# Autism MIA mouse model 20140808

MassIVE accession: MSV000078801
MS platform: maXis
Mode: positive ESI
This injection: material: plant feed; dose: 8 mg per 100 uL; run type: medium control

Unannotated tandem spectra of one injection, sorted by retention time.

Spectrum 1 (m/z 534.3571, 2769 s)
<productMz>129.9878 137.0619 192.0956 209.1382 237.1047 255.1116 280.2524 284.3011 295.1182 299.2498 362.9404 369.3302 371.1595 378.4679 382.4016 401.9562 417.3759 454.2913 465.1057 467.2180 469.3317 473.3648 496.3913 503.0472 507.2940 520.3911 531.4382 531.8647 532.3889</productMz>
<RelativeIntensity>1.00 0.67 0.54 0.54 0.48 0.59 0.45 0.62 0.41 0.43 0.70 0.49 0.56 0.65 0.59 0.43 0.48 0.48 0.49 0.65 0.59 0.64 0.48 0.61 0.42 0.49 0.54 0.61 0.55</RelativeIntensity>

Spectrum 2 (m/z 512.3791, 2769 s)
<productMz>119.0769 139.1087 166.9310 173.0795 174.9423 176.1149 189.0726 217.1097 218.1096 218.1323 226.9507 230.1462 232.1056 232.1293 233.1309 234.1482 242.9222 250.1579 308.9890 413.2645 414.2711 437.2305 441.2363 443.1812 448.3758 455.3263 469.3317 494.3651 496.3749 505.2712 509.3613 510.3206 510.3529 510.8604 512.3743</productMz>
<RelativeIntensity>0.29 0.35 0.30 0.27 0.35 0.27 0.33 0.85 0.76 0.40 0.66 0.34 0.32 0.43 0.33 0.38 0.31 0.34 0.24 0.31 0.26 0.35 0.30 0.26 0.30 0.24 0.33 1.00 0.36 0.27 0.24 0.37 0.31 0.45 0.89</RelativeIntensity>

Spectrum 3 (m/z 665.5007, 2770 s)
<productMz>134.1108 158.9645 195.8017 226.9532 243.1454 254.7686 313.2057 324.2162 331.2011 333.2041 335.1474 353.2230 389.2540 393.0303 405.2567 410.2650 430.9195 532.3510 549.8389 551.3089 585.3448 598.1515 598.4921 601.3939 648.5641 651.3632 661.4578 661.5294 662.1230 662.4864 662.5346 663.3323 663.4918 663.5948 663.9513 665.4954</productMz>
<RelativeIntensity>0.41 0.33 0.49 0.34 0.45 0.37 0.34 0.33 0.51 0.36 0.54 0.45 0.34 0.29 0.52 0.41 0.40 0.30 0.34 0.34 0.33 0.35 0.37 0.34 0.34 0.34 0.35 0.30 0.33 0.37 0.39 0.30 0.36 0.43 0.41 1.00</RelativeIntensity>

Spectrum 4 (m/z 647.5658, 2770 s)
<productMz>87.0641 161.1361 204.1037 226.1776 226.9500 250.1359 264.2749 283.0965 295.2242 298.1876 331.1903 334.1723 336.1568 339.1537 343.1764 366.1988 396.2109 397.2171 455.8867 458.1999 496.3205 508.1366 515.8910 533.2233 577.3651 579.4171 599.3829 602.5278 631.4868 634.0334 643.9277 644.4957 645.3356 645.4820 645.5792 645.9835</productMz>
<RelativeIntensity>0.63 0.53 0.49 0.46 0.53 0.45 0.64 0.65 0.54 0.58 0.76 0.47 0.60 0.46 0.60 0.56 0.67 0.47 0.54 0.45 0.73 0.44 0.44 0.50 0.51 0.44 0.55 0.63 0.55 0.59 0.51 0.81 0.50 1.00 0.50 0.47</RelativeIntensity>

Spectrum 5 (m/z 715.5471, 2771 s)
<productMz>145.9684 146.1175 194.0496 195.0038 195.1010 243.1021 261.1061 288.8445 313.2762 321.1793 333.2095 338.9486 347.1949 405.2002 424.1913 515.8865 521.3081 532.4383 540.8608 600.0546 608.2584 610.3891 645.4175 646.6055 647.5600 647.8907 648.4489 649.1469 656.4340 670.8160 683.4673 698.4592 713.4789 713.5180 713.5565 713.6176</productMz>
<RelativeIntensity>0.26 0.19 0.19 0.24 0.20 0.19 0.20 0.22 0.23 0.17 0.32 0.22 0.20 0.18 0.18 0.20 0.18 0.17 0.18 0.20 0.18 0.18 0.19 0.18 1.00 0.20 0.18 0.17 0.23 0.29 0.23 0.21 0.38 0.20 0.31 0.19</RelativeIntensity>

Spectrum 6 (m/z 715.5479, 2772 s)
<productMz>184.0910 211.8012 222.1483 283.0191 305.8640 319.0011 330.6978 333.2083 362.2318 364.2863 372.1717 379.1372 381.4333 411.2158 435.7548 476.2854 479.0500 551.5231 579.8138 605.6066 647.5588 648.4671 648.5596 649.5563 651.4487 682.4298 683.4122 690.6220 691.8090 695.4706 697.5388 700.1256 712.5476 712.5954 713.5272 713.5983</productMz>
<RelativeIntensity>0.27 0.26 0.22 0.21 0.27 0.31 0.23 0.26 0.23 0.20 0.21 0.23 0.33 0.22 0.25 0.26 0.26 0.27 0.23 0.23 1.00 0.32 0.40 0.33 0.22 0.21 0.27 0.38 0.22 0.30 0.25 0.29 0.23 0.21 0.27 0.22</RelativeIntensity>

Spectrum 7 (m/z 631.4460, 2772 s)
<productMz>111.1230 158.9619 169.0809 188.0345 188.1054 196.1384 221.1356 226.9528 227.0306 305.1340 319.0970 347.1927 350.2680 351.2142 355.1501 362.1863 362.9270 372.2827 377.2033 383.4559 430.9120 491.2637 499.9154 521.8570 564.3438 598.8904 609.7595 611.3911 619.8297 628.4059 628.4532 628.5180 629.3971 629.4516 629.5766</productMz>
<RelativeIntensity>0.33 0.61 0.44 0.33 0.28 0.46 0.33 0.80 0.36 0.50 0.32 0.33 0.39 0.30 0.43 0.33 0.49 0.40 0.29 0.34 0.76 0.28 0.36 0.32 0.33 0.35 0.28 0.36 0.27 0.41 0.46 0.43 0.66 1.00 0.28</RelativeIntensity>

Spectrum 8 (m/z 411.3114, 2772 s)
<productMz>136.0687 158.9618 184.0764 191.1015 211.1153 231.1367 242.1692 247.1655 301.1310 301.1551 312.1924 327.2563 341.2516 343.1280 364.9852 369.2457 371.1581 372.1889 373.4272 374.3963 377.1840 399.3402 409.1735 409.2097 409.3304 409.7651 411.3083</productMz>
<RelativeIntensity>0.26 0.20 0.40 0.25 0.26 0.32 0.34 0.33 0.20 0.32 0.23 0.06 0.27 0.24 0.12 0.22 0.30 0.27 0.12 0.10 0.14 0.24 0.20 0.28 0.30 0.30 1.00</RelativeIntensity>

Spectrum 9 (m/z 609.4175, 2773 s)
<productMz>132.9844 133.0968 161.1358 189.1216 195.0980 265.9650 281.1351 283.2735 327.2275 329.1732 329.2490 331.1875 333.2138 334.2846 339.1716 361.0630 369.2304 391.2653 408.2808 495.4207 513.6610 531.0983 538.1575 538.3743 539.3254 564.4477 587.3862 595.3716 595.5172 606.3754 606.4509 606.5615 606.9064 607.3795 607.8210 609.4177</productMz>
<RelativeIntensity>0.42 0.41 0.35 0.44 0.33 0.35 0.37 0.50 0.38 0.49 0.50 0.43 0.47 0.33 0.45 0.57 0.36 0.34 0.34 0.44 0.37 0.38 0.38 0.37 0.34 0.38 0.37 0.39 0.37 0.39 0.69 0.34 0.47 0.62 0.39 1.00</RelativeIntensity>

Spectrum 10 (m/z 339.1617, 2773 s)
<productMz>134.0933 135.0036 135.1007 135.1307 148.1196 169.0293 247.1187 266.8611 267.1959 273.1951 301.2933 309.0762 319.3211 321.1755 328.2178 337.1751 337.2349 337.2691 339.1579</productMz>
<RelativeIntensity>0.34 0.59 0.37 0.11 0.30 0.21 0.23 0.13 0.46 0.32 0.26 0.34 0.23 0.26 0.20 0.32 0.52 0.58 1.00</RelativeIntensity>

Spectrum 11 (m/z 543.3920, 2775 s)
<productMz>137.0593 142.9350 213.0684 220.2466 272.9554 284.3058 291.2292 300.1933 305.1345 314.9400 319.2468 339.1721 343.1691 371.1443 371.1761 372.1911 407.1494 407.1931 434.2165 439.1488 475.3533 476.3642 478.1702 478.4197 511.3159 525.0477 529.3679 540.3503 540.7683 540.8522 541.1615 541.3659 541.4547 541.8604 543.3875</productMz>
<RelativeIntensity>0.10 0.09 0.09 0.09 0.15 0.09 0.07 0.08 0.09 0.09 0.12 0.10 0.09 0.08 0.11 0.11 0.10 0.07 0.09 0.12 0.07 0.09 0.12 0.08 0.08 0.08 0.11 0.24 0.09 0.33 0.10 0.11 0.09 0.39 1.00</RelativeIntensity>

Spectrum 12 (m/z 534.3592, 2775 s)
<productMz>137.0637 158.9320 198.9677 220.1167 237.0619 246.8533 252.1500 259.9087 265.9604 283.1735 284.2958 295.1114 327.2208 333.1152 334.9254 368.4059 396.2149 397.0229 397.1815 401.9404 416.3911 417.2398 440.5306 466.2088 491.3173 518.3741 531.5071 532.3066 532.4016 532.4449 532.6908 534.3561</productMz>
<RelativeIntensity>0.53 0.37 0.33 0.55 0.29 0.35 0.40 0.38 0.39 0.42 0.40 0.38 0.36 0.38 0.35 0.52 0.32 0.40 0.39 0.33 0.43 0.49 0.30 0.30 0.35 0.53 0.43 0.43 0.34 0.33 0.41 1.00</RelativeIntensity>

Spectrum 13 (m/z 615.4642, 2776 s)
<productMz>195.8074 209.1153 216.1307 221.1005 229.0012 235.1342 235.1641 249.1048 257.2446 267.1815 299.1915 317.2069 330.8829 333.2054 334.2104 335.2210 336.2153 338.2461 343.1250 345.1580 349.1974 376.4202 476.3788 477.3112 546.1795 548.8416 567.4252 581.6074 583.3882 584.8688 612.4459 612.9055 613.3740 613.4435 613.5258 615.4551</productMz>
<RelativeIntensity>0.12 0.12 0.15 0.13 0.16 0.27 0.13 0.19 0.17 0.17 0.13 0.13 0.13 0.26 0.15 0.35 0.16 0.18 0.13 0.12 0.13 0.13 0.12 0.12 0.12 0.13 0.14 0.13 0.12 0.18 0.13 0.19 0.13 0.82 0.12 1.00</RelativeIntensity>

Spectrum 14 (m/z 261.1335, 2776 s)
<productMz>129.0982 149.9068 172.0137 231.2853 234.0126 234.1647 245.1065 248.1112 259.1122 259.1398 261.1301</productMz>
<RelativeIntensity>0.18 0.04 0.22 0.37 0.27 0.28 0.44 0.26 0.44 0.28 1.00</RelativeIntensity>

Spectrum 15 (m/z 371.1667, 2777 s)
<productMz>96.0754 105.0833 149.1310 158.8869 161.1412 187.0244 219.0499 283.2774 303.1056 311.3889 318.7070 324.3275 353.3577 365.1797 368.4272 369.2621 369.3344 369.4285 371.1639</productMz>
<RelativeIntensity>0.08 0.10 0.14 0.11 0.12 0.13 0.16 0.13 0.06 0.06 0.13 0.03 0.10 0.06 0.25 0.07 0.10 0.17 1.00</RelativeIntensity>

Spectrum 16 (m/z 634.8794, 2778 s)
<productMz>130.0310 158.9617 183.1119 217.1876 218.1501 226.9554 254.1375 287.2008 299.2053 333.2388 351.2596 355.1752 357.1957 362.9239 386.2426 430.9120 469.2020 497.3893 498.8986 536.4435 538.4493 569.4594 570.3663 575.7560 598.3953 598.8917 609.7460 614.4404 616.4288 619.4399 621.8579 631.4418 632.4543 632.5452 633.3329</productMz>
<RelativeIntensity>0.26 0.50 0.29 0.39 0.33 1.00 0.35 0.37 0.28 0.33 0.27 0.35 0.90 0.45 0.39 0.79 0.24 0.25 0.46 0.31 0.31 0.30 0.25 0.35 0.33 0.31 0.32 0.27 0.25 0.35 0.44 0.54 0.44 0.28 0.28</RelativeIntensity>

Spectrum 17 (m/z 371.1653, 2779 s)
<productMz>84.0035 114.8974 123.0798 136.0505 161.0202 161.2070 228.1835 255.2264 280.2130 282.2877 295.3203 301.2147 326.1644 333.2791 339.9422 368.3301 368.4213 369.1551 369.2086 369.2596 369.3002 369.3462 369.4065 369.4142 369.4406 371.1652</productMz>
<RelativeIntensity>0.08 0.07 0.07 0.09 0.10 0.05 0.05 0.09 0.06 0.08 0.10 0.04 0.09 0.08 0.06 0.08 0.10 0.06 0.08 0.18 0.09 0.10 0.08 0.06 0.10 1.00</RelativeIntensity>

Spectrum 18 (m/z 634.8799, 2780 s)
<productMz>73.0337 164.0707 176.1021 216.1075 226.9528 227.9492 265.1005 265.9658 323.2363 333.2173 336.9711 351.7186 355.1249 355.2112 357.1985 358.2050 362.9216 371.1579 424.3109 430.9199 433.3307 451.1267 469.0788 503.9720 541.4955 547.3987 554.6588 561.4009 569.3127 600.8212 620.5151 622.4885 627.0225 631.4338 633.0132 633.1332</productMz>
<RelativeIntensity>0.24 0.29 0.35 0.25 1.00 0.23 0.29 0.25 0.27 0.22 0.38 0.28 0.24 0.24 0.47 0.24 0.41 0.36 0.29 0.46 0.28 0.29 0.27 0.24 0.26 0.26 0.21 0.24 0.21 0.24 0.23 0.26 0.22 0.47 0.22 0.22</RelativeIntensity>

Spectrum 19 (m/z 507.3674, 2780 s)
<productMz>95.0838 139.0972 205.1966 339.1433 371.1644 371.4093 372.1587 373.4244 377.2971 377.6874 386.1921 408.3102 412.4279 427.3357 439.1552 439.3758 440.1551 441.1327 441.3416 441.4293 443.2155 467.3354 469.0870 474.1579 474.8207 476.3041 490.2342 504.3743 504.4293 505.3742 505.4226 505.4823 505.5493 507.3670</productMz>
<RelativeIntensity>0.22 0.17 0.21 0.33 0.68 0.19 0.17 0.16 0.22 0.17 0.32 0.17 0.17 0.21 0.68 0.22 0.36 0.32 0.18 0.17 0.17 0.16 0.20 0.20 0.26 0.21 0.18 0.20 0.18 0.25 0.17 0.17 0.18 1.00</RelativeIntensity>

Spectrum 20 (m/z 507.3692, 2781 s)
<productMz>86.0558 143.0851 343.3614 361.8054 367.0641 369.2012 371.1646 371.2147 371.2563 372.1638 374.2284 389.1765 389.4080 390.1698 393.0825 408.3225 438.3052 439.1490 439.2102 440.1514 441.3168 442.1612 442.3620 453.2883 465.3342 474.3141 474.3531 474.8148 478.3685 481.3661 488.2679 492.1696 495.3296 505.2992 505.3574 507.3684</productMz>
<RelativeIntensity>0.21 0.21 0.15 0.21 0.18 0.24 0.64 0.21 0.29 0.31 0.18 0.15 0.24 0.18 0.15 0.18 0.21 0.39 0.25 0.25 0.20 0.19 0.21 0.15 0.23 0.19 0.21 0.49 0.27 0.15 0.15 0.29 0.28 0.19 0.16 1.00</RelativeIntensity>

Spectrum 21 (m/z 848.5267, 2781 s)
<productMz>133.0881 146.9806 147.9862 153.0649 164.9893 226.9504 297.2034 300.9008 372.1701 398.8807 431.7797 439.1259 447.3203 449.1732 466.2442 505.3484 516.3395 567.2336 569.3369 591.3622 643.4548 647.4366 648.4745 659.8848 665.4491 713.4477 780.9775 785.3841 790.4441 812.0401 815.5806 844.6531 845.5018 845.9746 846.5451 848.5190</productMz>
<RelativeIntensity>0.29 0.73 0.56 0.31 0.32 1.00 0.28 0.27 0.51 0.32 0.34 0.31 0.41 0.30 0.34 0.31 0.45 0.35 0.28 0.29 0.44 0.29 0.31 0.34 0.35 0.33 0.31 0.31 0.43 0.28 0.29 0.35 0.30 0.28 0.44 0.92</RelativeIntensity>

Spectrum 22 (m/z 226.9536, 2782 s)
<productMz>73.0932 90.9786 128.0698 156.0840 157.1019 158.9587 161.1412 170.0732 170.0914 185.1090 196.0992 197.1083 199.0998 200.1395 201.1453 209.1154 210.1117 211.1104 211.1307 213.1353 213.1818 225.1425</productMz>
<RelativeIntensity>0.24 1.00 0.51 0.47 0.36 0.39 0.51 0.41 0.23 0.39 0.52 0.57 0.55 0.43 0.46 0.39 0.40 0.42 0.36 0.20 0.10 0.49</RelativeIntensity>

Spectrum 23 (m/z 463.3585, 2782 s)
<productMz>108.0336 121.0778 135.0755 141.0178 146.1128 163.0810 237.1356 327.2570 337.0693 375.2404 386.3169 393.2002 394.2224 395.1628 396.4171 405.1971 413.8425 416.3630 422.7509 433.4048 443.2821 446.3401 460.4211 461.2408 461.2835 461.3476 461.4715 461.7920 463.3520</productMz>
<RelativeIntensity>0.32 0.25 0.30 0.30 0.28 0.36 0.13 0.16 0.20 0.17 0.23 0.26 0.30 0.31 0.32 0.09 0.09 0.22 0.35 0.17 0.30 0.24 0.12 0.38 0.25 0.22 0.21 0.28 1.00</RelativeIntensity>

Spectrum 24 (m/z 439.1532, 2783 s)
<productMz>158.0181 162.1248 173.8996 216.1335 226.9500 253.2693 290.3440 301.2177 303.7810 304.0792 361.2374 371.1677 371.8727 372.1546 372.1627 372.1818 373.1644 389.1796 436.2461 437.2221 437.2321</productMz>
<RelativeIntensity>0.10 0.09 0.14 0.19 0.25 0.12 0.16 0.15 0.11 0.15 0.12 1.00 0.09 0.22 0.11 0.18 0.21 0.09 0.17 0.18 0.15</RelativeIntensity>

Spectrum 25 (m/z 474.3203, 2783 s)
<productMz>77.9442 137.0072 137.0777 138.0060 142.9445 153.0052 171.0212 216.1365 217.1494 218.1529 226.1268 258.1769 329.2387 340.1577 347.1747 353.1930 357.1964 359.3762 371.1662 389.2149 391.2265 391.3091 425.3351 433.1437 443.2567 447.0208 457.3191 457.3773 457.4048 458.2723 471.2253 471.3323 472.2146 472.3245 472.3759 474.3152</productMz>
<RelativeIntensity>0.25 0.19 0.19 0.18 0.18 0.21 0.23 0.18 0.20 0.20 0.28 0.18 0.21 0.20 0.26 0.21 0.21 0.18 0.20 0.20 0.23 0.25 0.28 0.18 0.20 0.18 0.25 0.34 0.21 0.21 0.24 0.27 0.20 0.19 0.24 1.00</RelativeIntensity>

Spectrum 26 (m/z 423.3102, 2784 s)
<productMz>133.0466 149.0445 157.9006 179.1023 221.0531 240.9146 303.2335 308.0459 339.1611 349.9113 357.1437 358.3287 386.2072 403.1895 403.3492 419.7381 420.3169 420.3495 421.1410 421.1967 421.2374 421.3206 423.3089</productMz>
<RelativeIntensity>0.23 0.43 0.04 0.14 0.29 0.27 0.32 0.29 0.20 0.23 0.23 0.16 0.29 0.16 0.26 0.26 0.32 0.26 0.24 0.15 0.38 0.36 1.00</RelativeIntensity>

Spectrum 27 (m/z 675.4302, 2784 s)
<productMz>64.8941 173.1529 179.9604 184.0712 203.1756 235.1610 253.1332 261.0033 262.0068 265.9623 335.2167 337.2335 367.0862 370.2024 371.1635 373.2164 394.6922 469.9094 470.9275 540.8500 545.3802 550.5201 567.3726 611.1069 632.5369 640.4903 642.9491 644.0389 670.4247 672.4071 672.4843 672.6152 672.9218 673.3772 673.4916 673.5963</productMz>
<RelativeIntensity>0.35 0.40 0.25 0.27 0.38 0.35 0.27 0.28 0.34 0.28 0.25 0.49 0.45 0.25 0.60 0.29 0.40 0.30 0.28 0.34 0.31 0.25 0.26 0.27 0.26 0.34 0.36 0.27 0.25 0.30 0.29 0.27 0.37 0.34 1.00 0.31</RelativeIntensity>

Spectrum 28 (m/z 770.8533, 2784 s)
<productMz>122.0965 133.0810 158.9621 184.0738 195.0040 195.0983 196.0063 226.9516 253.0794 270.9841 284.3193 321.2614 326.2034 339.2893 371.1597 393.2000 430.9200 441.2824 447.2984 498.9029 530.3477 576.5099 577.5145 616.2705 632.4169 634.8701 635.8797 636.4296 653.6293 701.5378 702.8622 703.3617 705.4944 767.1395 767.5054 768.7073</productMz>
<RelativeIntensity>0.42 0.39 0.40 0.67 0.79 0.42 0.38 1.00 0.39 0.40 0.39 0.45 0.37 0.41 0.98 0.44 0.64 0.61 0.37 0.53 0.47 0.43 0.61 0.37 0.37 0.88 0.44 0.65 0.36 0.50 0.46 0.37 0.39 0.38 0.54 0.36</RelativeIntensity>

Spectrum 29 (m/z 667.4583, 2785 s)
<productMz>121.0100 146.9748 157.1294 158.9649 214.0889 226.9439 263.1318 269.7841 283.2641 287.0291 289.7040 297.2133 326.2109 327.2258 337.6686 353.2419 373.2398 471.2560 496.3219 518.8502 547.4031 567.6716 569.3931 603.2512 622.6271 637.9565 641.5182 663.4756 664.4371 664.7827 665.4183 665.4999 667.4536</productMz>
<RelativeIntensity>0.19 0.17 0.20 0.24 0.19 0.27 0.27 0.18 0.22 0.18 0.23 0.18 0.24 0.20 0.21 0.25 0.31 0.17 0.22 0.21 0.23 0.19 0.19 0.16 0.16 0.19 0.16 0.24 0.18 0.20 0.17 1.00 0.33</RelativeIntensity>

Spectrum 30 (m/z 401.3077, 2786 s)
<productMz>69.9612 117.0176 118.9881 121.0742 184.0660 184.1011 254.2549 287.0392 337.0987 340.2905 345.2913 358.1785 360.6785 372.8095 379.8782 399.1917 399.2235 399.2855 399.3213</productMz>
<RelativeIntensity>0.52 0.33 0.29 0.90 0.69 0.95 0.64 0.66 0.53 0.22 0.31 0.40 0.14 0.19 0.84 1.00 0.71 0.55 0.71</RelativeIntensity>

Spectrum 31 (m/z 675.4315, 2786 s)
<productMz>184.0850 198.9708 204.1097 214.1675 240.9180 243.1117 260.0213 316.1452 325.2131 349.3205 369.3843 384.9228 385.1843 425.3397 430.9367 448.2881 469.9143 469.9661 494.1480 505.8489 545.8594 548.2552 605.4713 607.3983 620.3911 642.4507 654.4644 671.3168 672.1209 672.4872 672.6934 673.3932 673.4777 673.5604 673.6417 673.8494</productMz>
<RelativeIntensity>0.62 0.65 0.69 0.88 0.53 0.72 0.53 0.82 0.58 0.58 0.59 0.76 0.64 0.54 0.65 0.62 0.58 0.64 0.69 0.57 0.69 0.55 0.57 0.54 0.65 0.70 0.58 0.61 0.64 1.00 0.66 0.92 0.88 0.51 0.58 0.73</RelativeIntensity>

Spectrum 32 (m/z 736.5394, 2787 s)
<productMz>107.0827 135.1218 195.1013 226.9505 240.9180 257.9344 265.9647 282.1740 288.9565 311.1996 313.2731 365.2104 399.2181 408.2056 408.3222 509.3576 539.3639 544.3641 563.3205 597.4836 599.2933 605.3881 608.4506 608.8774 622.4608 660.3953 666.5071 668.6140 669.4764 671.4817 716.4625 732.5265 733.5249 734.4870 734.5452 736.5317</productMz>
<RelativeIntensity>0.34 0.37 0.32 0.29 0.34 0.33 0.62 0.29 0.30 0.53 0.42 0.34 0.29 0.29 0.38 0.34 0.41 0.37 0.34 0.31 0.30 0.37 0.31 0.49 0.34 0.31 0.37 0.34 0.45 0.45 0.40 0.33 0.68 0.30 0.47 1.00</RelativeIntensity>

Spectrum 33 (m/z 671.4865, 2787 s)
<productMz>119.0836 148.9927 158.9598 184.0769 197.9705 226.9518 227.0912 232.1302 263.1706 317.2177 334.2034 335.2169 359.2296 392.1875 402.3238 430.9119 481.3919 488.3774 496.3345 543.3620 544.3502 550.3062 589.4189 607.4893 613.5537 629.1607 638.7256 647.4210 658.3961 667.5242 668.4135 668.4573 669.4770 669.6215 669.9570 671.4812</productMz>
<RelativeIntensity>0.27 0.22 0.22 0.48 0.22 0.32 0.25 0.25 0.21 0.22 0.28 0.24 0.24 0.27 0.24 0.24 0.24 0.27 0.36 0.21 0.29 0.25 0.24 0.21 0.22 0.24 0.26 0.35 0.24 0.27 0.22 0.45 0.77 0.29 0.25 1.00</RelativeIntensity>

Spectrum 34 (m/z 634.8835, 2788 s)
<productMz>95.9566 158.9627 195.1012 198.9707 216.0605 226.9513 227.1420 228.9983 252.9626 278.7000 281.7230 293.0311 298.1158 355.1847 357.2021 358.2274 362.9285 430.9128 431.9114 435.9718 455.5009 461.1769 469.2073 513.8201 533.8395 567.9038 594.3882 609.4073 615.7379 616.6859 631.0677 631.4358 631.4750 631.9373 632.4539 633.3504</productMz>
<RelativeIntensity>0.17 0.87 0.17 0.21 0.18 1.00 0.17 0.30 0.18 0.27 0.19 0.22 0.19 0.25 0.31 0.31 0.51 0.34 0.20 0.20 0.19 0.18 0.18 0.21 0.18 0.21 0.23 0.48 0.20 0.31 0.24 0.40 0.23 0.22 0.28 0.25</RelativeIntensity>

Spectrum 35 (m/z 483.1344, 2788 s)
<productMz>72.0157 96.9293 135.0131 151.0243 160.1355 164.9890 176.1167 204.1096 220.1287 221.1391 226.0971 242.9256 277.2144 296.1136 316.1982 413.2683 413.3451 417.3784 429.2412 433.3345 441.2893 442.3070 445.3113 459.4572 478.7421 480.2360 480.2708 480.3449 481.2586 481.2914 481.3588 483.1343</productMz>
<RelativeIntensity>0.28 0.45 0.30 0.41 0.47 0.27 0.49 0.38 0.42 0.31 0.41 0.25 0.38 0.35 0.31 0.35 0.32 0.41 0.31 0.28 0.39 0.45 0.30 0.32 0.52 0.45 0.45 0.28 0.35 0.31 0.37 1.00</RelativeIntensity>

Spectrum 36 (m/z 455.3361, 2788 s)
<productMz>98.9567 187.0381 190.2451 203.0936 218.1237 286.1603 371.2865 385.1782 385.2310 386.2036 387.1775 388.1408 389.3173 391.4472 392.3134 412.1410 413.2844 414.2797 424.2901 429.6987 431.3743 452.2974 452.8075 453.3385 453.3682 453.4529 453.6732 455.3416</productMz>
<RelativeIntensity>0.14 0.34 0.04 0.21 0.33 0.37 0.33 1.00 0.29 0.31 0.07 0.28 0.29 0.27 0.23 0.28 0.28 0.36 0.31 0.05 0.41 0.55 0.38 0.13 0.27 0.14 0.19 0.92</RelativeIntensity>

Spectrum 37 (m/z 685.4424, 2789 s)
<productMz>99.0814 100.1335 139.0221 139.0385 146.1104 158.9622 174.1201 206.9439 241.1247 241.2174 244.1609 263.1254 317.2095 321.1013 327.2319 351.2113 366.2030 382.1415 388.6818 410.2534 421.0801 457.2472 512.4324 573.3534 586.4046 620.3116 625.4741 635.3719 649.4161 671.5123 681.5121 682.1301 682.5620 683.4503 683.5377 685.4424</productMz>
<RelativeIntensity>0.34 0.26 0.22 0.19 0.22 0.22 0.21 0.20 0.23 0.20 0.21 0.19 0.21 0.21 0.32 0.22 0.25 0.21 0.21 0.26 0.22 0.22 0.23 0.20 0.22 0.21 0.22 0.22 0.49 0.28 0.25 0.22 0.22 0.43 0.26 1.00</RelativeIntensity>

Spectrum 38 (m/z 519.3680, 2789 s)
<productMz>137.0079 159.0450 216.1396 219.1736 225.0366 226.0313 227.0072 240.9178 243.9372 266.0954 302.2475 317.1999 347.4122 351.2150 381.3060 385.1780 385.2036 385.8051 418.0532 423.1519 425.1386 433.1151 435.1458 447.0759 453.1734 477.3896 479.2906 488.4344 507.6575 512.8512 516.3524 517.1843 517.3284 517.3694 517.3793 519.3607</productMz>
<RelativeIntensity>0.30 0.25 0.28 0.20 0.24 0.21 0.24 0.20 0.30 0.27 0.27 0.16 0.22 0.26 0.22 0.41 0.36 0.22 0.30 0.33 0.15 0.23 0.17 0.24 0.26 0.27 0.25 0.24 0.26 0.17 0.16 0.19 0.27 0.38 0.18 1.00</RelativeIntensity>

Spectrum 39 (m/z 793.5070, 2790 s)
<productMz>67.0818 86.0982 146.1203 147.0954 158.9647 184.0721 185.0795 198.9767 226.9529 264.2784 268.7462 328.2545 340.2355 341.3076 346.3157 350.9504 355.1884 371.1637 385.1841 437.1977 439.1504 443.2110 454.7583 527.3933 559.4277 583.4751 590.3365 613.0757 631.4324 718.5667 721.3364 729.5433 730.5053 780.5527 791.5577 793.4987</productMz>
<RelativeIntensity>0.15 0.19 0.19 0.19 0.17 1.00 0.21 0.15 0.17 0.14 0.14 0.16 0.18 0.19 0.14 0.16 0.14 0.23 0.14 0.15 0.16 0.16 0.17 0.17 0.24 0.19 0.14 0.15 0.16 0.17 0.14 0.14 0.14 0.19 0.23 0.76</RelativeIntensity>

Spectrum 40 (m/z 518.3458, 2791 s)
<productMz>173.0770 198.9705 201.1169 207.1469 223.0626 224.1243 234.0885 245.0503 263.0606 289.9374 292.0613 312.2210 335.2094 370.1181 374.2006 379.9049 390.1493 407.1168 427.3062 445.4116 449.3324 451.1598 453.2830 469.9309 470.3967 476.3772 480.3052 515.3404 516.3411 516.4106 518.3412</productMz>
<RelativeIntensity>0.37 0.25 0.30 0.40 0.27 0.33 0.26 0.36 0.39 0.43 0.30 0.29 0.26 0.46 0.27 0.31 0.32 0.31 0.24 0.37 0.36 0.30 0.32 0.26 0.30 0.26 0.26 0.30 0.28 0.33 1.00</RelativeIntensity>
